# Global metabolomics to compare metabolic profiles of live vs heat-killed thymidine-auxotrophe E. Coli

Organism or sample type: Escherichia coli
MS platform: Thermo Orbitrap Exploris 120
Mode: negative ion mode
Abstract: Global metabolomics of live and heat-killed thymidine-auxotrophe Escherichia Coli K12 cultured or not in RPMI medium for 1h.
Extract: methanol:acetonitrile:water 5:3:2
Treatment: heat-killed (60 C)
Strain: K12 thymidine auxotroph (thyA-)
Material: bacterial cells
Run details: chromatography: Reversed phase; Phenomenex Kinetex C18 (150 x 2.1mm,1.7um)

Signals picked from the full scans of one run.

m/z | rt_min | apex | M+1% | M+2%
83.058 | 2.95 | 1.2e6 | - | -
135.895 | 2.95 | 1.3e6 | - | -
805.477 | 2.95 | 6.8e5 | - | -
747.518 | 2.96 | 3.7e7 | 45 | 11
367.269 | 2.96 | 2.0e6 | - | -
83.058 | 2.96 | 1.9e6 | - | -
158.939 | 2.96 | 1.7e6 | - | -
75.284 | 2.96 | 1.7e6 | - | -
513.356 | 2.96 | 1.2e6 | - | -
83.170 | 2.96 | 7.0e5 | - | -
773.534 | 2.97 | 5.4e6 | 46 | 14
80.917 | 2.97 | 1.6e6 | - | -
78.919 | 2.97 | 1.3e6 | - | -
681.552 | 2.98 | 1.2e6 | - | -
487.268 | 2.98 | 9.2e5 | - | -
513.366 | 2.99 | 9.4e5 | - | -
419.151 | 3.01 | 2.5e6 | 14 | -
75.284 | 3.01 | 1.5e6 | - | -
255.233 | 3.02 | 4.6e7 | 17 | 2
585.529 | 3.02 | 6.2e6 | 37 | 8
136.892 | 3.02 | 4.1e6 | - | -
291.210 | 3.02 | 2.2e6 | 21 | 33
351.221 | 3.02 | 1.8e6 | 17 | -
511.473 | 3.02 | 1.0e6 | 34 | -
729.626 | 3.02 | 8.3e5 | 37 | -
145.963 | 3.02 | 2.4e6 | - | -
78.919 | 3.02 | 1.3e6 | - | -
347.094 | 3.03 | 7.4e5 | - | -
135.895 | 3.04 | 1.6e6 | - | -
367.269 | 3.05 | 1.5e6 | - | -
279.047 | 3.05 | 1.2e6 | - | -
421.148 | 3.05 | 1.0e6 | - | -
281.249 | 3.05 | 1.1e7 | 19 | 2
317.225 | 3.05 | 2.0e6 | 18 | 36
75.284 | 3.05 | 1.6e6 | - | -
611.544 | 3.05 | 1.5e6 | - | -
116.929 | 3.06 | 1.0e7 | - | -
145.963 | 3.06 | 2.2e6 | - | -
80.917 | 3.06 | 1.3e6 | - | -
136.892 | 3.07 | 3.4e6 | - | -
367.268 | 3.07 | 1.4e6 | - | -
369.268 | 3.07 | 6.9e5 | 11 | -
92.928 | 3.08 | 2.0e6 | - | -
78.919 | 3.08 | 1.3e6 | - | -
341.174 | 3.08 | 1.5e7 | 12 | 38
401.141 | 3.08 | 1.1e6 | - | -
116.929 | 3.09 | 9.8e6 | - | -
94.925 | 3.09 | 1.3e6 | - | -
117.929 | 3.09 | 1.3e6 | - | -
590.339 | 3.09 | 1.2e6 | 16 | 11
681.552 | 3.09 | 1.2e6 | - | -
342.173 | 3.10 | 7.0e5 | - | -
80.917 | 3.10 | 1.2e6 | - | -
145.963 | 3.11 | 2.3e6 | - | -
78.919 | 3.11 | 1.2e6 | - | -
367.269 | 3.12 | 1.6e6 | - | -
94.925 | 3.12 | 1.4e6 | - | -
681.549 | 3.12 | 1.0e6 | - | -
117.929 | 3.13 | 1.2e6 | - | -
145.963 | 3.14 | 2.0e6 | - | -
75.284 | 3.15 | 1.8e6 | - | -
145.963 | 3.15 | 2.1e6 | - | -
80.917 | 3.15 | 1.2e6 | - | -
116.929 | 3.16 | 1.0e7 | - | -
78.919 | 3.16 | 1.3e6 | - | -
647.306 | 3.16 | 8.3e5 | - | -
681.550 | 3.16 | 1.2e6 | - | -
116.929 | 3.18 | 1.0e7 | - | -
695.587 | 3.18 | 9.5e5 | - | -
693.581 | 3.18 | 8.3e5 | 48 | -
155.866 | 3.19 | 7.7e5 | - | -
80.917 | 3.20 | 1.4e6 | - | -
117.929 | 3.22 | 1.3e6 | - | -
75.284 | 3.23 | 2.0e6 | - | -
681.551 | 3.23 | 1.5e6 | - | -
78.919 | 3.24 | 1.3e6 | - | -
126.965 | 3.24 | 7.2e5 | - | -
145.963 | 3.25 | 2.3e6 | - | -
116.929 | 3.27 | 1.1e7 | - | -
75.284 | 3.27 | 1.9e6 | - | -
117.929 | 3.29 | 1.4e6 | - | -
78.919 | 3.29 | 1.1e6 | - | -
666.239 | 3.29 | 5.0e6 | 28 | 29
92.928 | 3.29 | 2.3e6 | - | -
570.331 | 3.29 | 1.6e6 | - | -
649.519 | 3.29 | 8.8e5 | - | -
94.925 | 3.31 | 1.4e6 | - | -
117.929 | 3.32 | 1.5e6 | - | -
572.328 | 3.32 | 6.8e5 | - | -
761.534 | 3.33 | 4.0e6 | 46 | 14
145.963 | 3.33 | 2.5e6 | - | -
80.917 | 3.33 | 1.3e6 | - | -
681.550 | 3.33 | 1.3e6 | - | -
749.589 | 3.33 | 1.2e6 | - | -
116.929 | 3.34 | 1.1e7 | - | -
78.919 | 3.34 | 1.2e6 | - | -
723.610 | 3.36 | 1.5e6 | 32 | -
654.462 | 3.36 | 1.1e6 | - | -
116.929 | 3.38 | 1.1e7 | - | -
83.025 | 3.38 | 7.0e5 | - | -
